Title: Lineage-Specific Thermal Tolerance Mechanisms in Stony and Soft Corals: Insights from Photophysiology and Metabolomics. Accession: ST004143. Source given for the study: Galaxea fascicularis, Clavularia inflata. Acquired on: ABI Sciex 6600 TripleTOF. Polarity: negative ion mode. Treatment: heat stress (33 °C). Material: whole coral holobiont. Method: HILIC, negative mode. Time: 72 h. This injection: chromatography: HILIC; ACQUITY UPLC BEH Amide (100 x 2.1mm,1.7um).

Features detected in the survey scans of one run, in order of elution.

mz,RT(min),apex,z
400.8649,6.08,3.0e4,1
334.8942,6.08,2.4e4,-
416.8962,6.08,2.2e4,-
482.8668,6.08,1.8e4,-
440.8577,6.08,1.6e4,-
612.7922,6.08,1.6e4,-
522.8596,6.08,1.2e4,-
824.7211,6.08,1.1e4,-
546.8189,6.08,9.0e3,-
718.7572,6.08,7.7e3,-
930.6844,6.08,6.0e3,-
694.7968,6.08,5.7e3,-
840.7505,6.08,5.5e3,-
652.7848,6.08,4.7e3,-
946.7156,6.08,3.5e3,-
437.0097,6.08,3.0e3,-
519.0154,6.08,3.0e3,-
758.7469,6.08,2.8e3,-
1012.6881,6.08,2.7e3,-
367.8791,6.08,2.2e3,-
542.9740,6.08,1.9e3,-
144.9746,6.08,1.7e3,-
289.0369,6.10,4.4e3,1
355.0084,6.10,4.0e3,-
371.0390,6.10,3.5e3,-
484.8422,6.10,3.1e3,-
395.0009,6.10,2.9e3,-
322.9647,6.10,2.6e3,-
354.9204,6.10,2.6e3,-
484.9329,6.10,2.5e3,-
280.9561,6.10,2.1e3,-
356.9000,6.10,1.9e3,-
241.0164,6.10,1.7e3,-
355.1228,6.10,1.7e3,-
122.9671,6.11,9.0e3,-
273.0065,6.11,6.9e3,-
207.0353,6.11,6.5e3,-
312.9984,6.11,4.2e3,-
272.9197,6.11,4.1e3,-
378.9691,6.11,3.6e3,-
240.9637,6.11,3.2e3,-
100.9851,6.11,2.8e3,-
418.9621,6.11,2.3e3,-
460.9718,6.11,2.2e3,-
162.9591,6.11,2.1e3,-
256.9941,6.11,1.7e3,-
167.0428,6.12,2.4e4,1
166.9565,6.12,3.4e3,-
312.9042,6.12,2.2e3,-
222.9139,6.13,2.0e3,-
264.9239,6.13,1.8e3,-
194.9048,6.15,2.3e3,-
719.2218,6.16,3.2e4,1
865.2897,6.16,2.8e4,1
782.2171,6.16,1.6e4,1
127.0506,6.16,1.5e4,1
230.0382,6.16,1.1e4,-
117.0188,6.16,9.2e3,-
779.2404,6.16,6.8e3,1
73.0294,6.17,2.4e3,-
373.1707,6.19,2.8e3,-
275.1233,6.20,2.5e3,-
202.0708,6.21,2.9e3,-
191.0546,6.22,3.4e3,-
244.1658,6.22,3.3e3,-
313.1115,6.23,3.1e4,1
310.1490,6.23,2.5e4,1
236.1130,6.23,2.1e4,1
165.0397,6.23,1.2e4,-
312.1284,6.23,9.3e3,-
250.1303,6.23,8.9e3,1
272.0856,6.23,6.8e3,-
109.0404,6.23,2.6e3,-
115.0394,6.23,2.3e3,-
489.1791,6.23,2.1e3,-
299.0958,6.24,1.3e4,1
173.0560,6.24,7.3e3,-
446.1486,6.24,5.5e3,-
258.1445,6.24,4.6e3,-
285.0786,6.24,1.9e3,-
401.1125,6.26,3.0e3,-
488.1782,6.29,9.6e3,-
242.0787,6.29,6.5e3,-
316.1153,6.29,6.0e3,1
171.0055,6.29,4.8e3,-
318.0950,6.29,2.5e3,-
113.0349,6.29,2.1e3,-
147.0295,6.29,1.9e3,-
256.0938,6.29,1.8e3,-
449.2113,6.30,5.2e3,1
601.3162,6.32,1.9e3,-
404.1017,6.33,3.0e4,1
473.1590,6.33,1.6e4,1
267.0102,6.33,1.4e4,1
341.1069,6.33,1.1e4,1
488.1642,6.34,2.2e4,1
484.7294,6.34,3.3e3,2
377.0846,6.34,1.9e3,-
595.2423,6.34,1.8e3,-
168.0272,6.35,6.8e3,1
315.0797,6.35,4.2e3,-
970.4689,6.35,4.0e3,1
314.0943,6.35,2.8e3,-
377.0822,6.35,2.5e3,-
228.0356,6.35,2.2e3,-
359.0420,6.35,1.9e3,-
231.0226,6.35,1.9e3,-
128.0350,6.36,1.8e4,1
102.0557,6.36,9.3e3,-
556.1604,6.36,6.7e3,-
529.1553,6.36,3.6e3,1
600.3334,6.36,2.1e3,-
214.0473,6.37,1.3e4,1
367.1035,6.37,6.1e3,-
241.0113,6.37,5.4e3,-
161.0447,6.38,1.3e4,1
131.0457,6.38,1.2e4,1
325.1232,6.38,5.9e3,-
261.0538,6.38,3.9e3,-
104.0351,6.38,3.7e3,-
278.9791,6.38,3.3e3,1
473.2670,6.38,2.9e3,1
280.1021,6.39,1.8e4,1
359.1171,6.39,7.7e3,1
383.1077,6.39,2.8e3,-
302.0824,6.39,2.7e3,-
284.0969,6.39,2.1e3,-
487.2839,6.39,1.9e3,1
311.1075,6.39,1.8e3,-
444.1703,6.40,2.5e3,-
617.3043,6.41,1.3e4,1
430.2272,6.42,6.8e3,1
257.0752,6.43,2.5e3,-
488.1724,6.43,2.3e3,-
415.2279,6.44,3.5e3,-
341.1064,6.45,9.7e3,-
401.1249,6.45,7.5e3,1
372.2226,6.47,2.3e3,-
60.0173,6.49,2.9e3,-
1039.4871,6.49,2.6e3,1
132.0297,6.50,1.0e4,1
616.2644,6.50,2.2e3,-
625.2529,6.52,5.4e3,1
529.2691,6.52,2.0e3,1
217.0815,6.54,2.0e3,-
160.0609,6.55,2.0e3,-
346.0530,6.55,2.0e3,1
283.1030,6.55,1.9e3,-
558.3209,6.58,2.2e3,-
359.1667,6.62,8.0e3,1
611.2380,6.62,2.2e3,-
404.1017,6.63,8.6e3,-
240.8692,6.63,2.4e3,-
345.1765,6.64,2.1e3,-
489.2651,6.65,1.7e3,-
231.0976,6.66,1.9e4,1
245.1131,6.66,1.6e4,1
154.0614,6.66,8.4e3,1
305.1341,6.66,7.5e3,1
491.2317,6.66,3.5e3,-
208.0216,6.66,3.4e3,-
327.1041,6.66,3.2e3,-
396.1130,6.66,2.5e3,-
421.1539,6.66,2.3e3,1
513.2118,6.66,2.1e3,-
230.0896,6.66,1.9e3,-
341.1064,6.67,2.6e3,-
515.2185,6.68,3.7e3,1
247.0926,6.68,1.9e3,-
529.2334,6.69,2.5e3,1
119.0164,6.71,2.5e3,1
172.9569,6.71,7.0e3,-
632.2116,6.71,5.4e3,1
258.0380,6.71,2.2e3,-
154.9466,6.71,6.7e3,-
501.2031,6.75,4.8e3,1
61.9886,6.78,1.7e4,-
232.9243,6.79,1.9e3,-
265.1464,6.80,2.1e4,1
195.9049,6.80,2.2e3,-
385.6631,6.81,5.6e3,2
272.8819,6.81,4.1e3,-
456.7995,6.82,4.7e3,-
259.8374,6.83,1.7e4,-
236.8823,6.83,1.2e4,-
336.8542,6.83,6.3e3,-
254.8932,6.83,6.0e3,-
179.8809,6.83,4.3e3,-
450.7853,6.83,4.2e3,-
690.6790,6.83,2.8e3,-
175.9356,6.83,2.1e3,-
560.8730,6.83,1.9e3,-
81.9529,6.83,1.8e3,-
436.8067,6.83,1.8e3,-
216.9075,6.84,1.5e4,-
314.8631,6.84,1.5e4,1
196.9228,6.84,1.3e4,-
330.8404,6.84,9.6e3,-
118.9412,6.84,6.7e3,-
434.8100,6.84,6.6e3,-
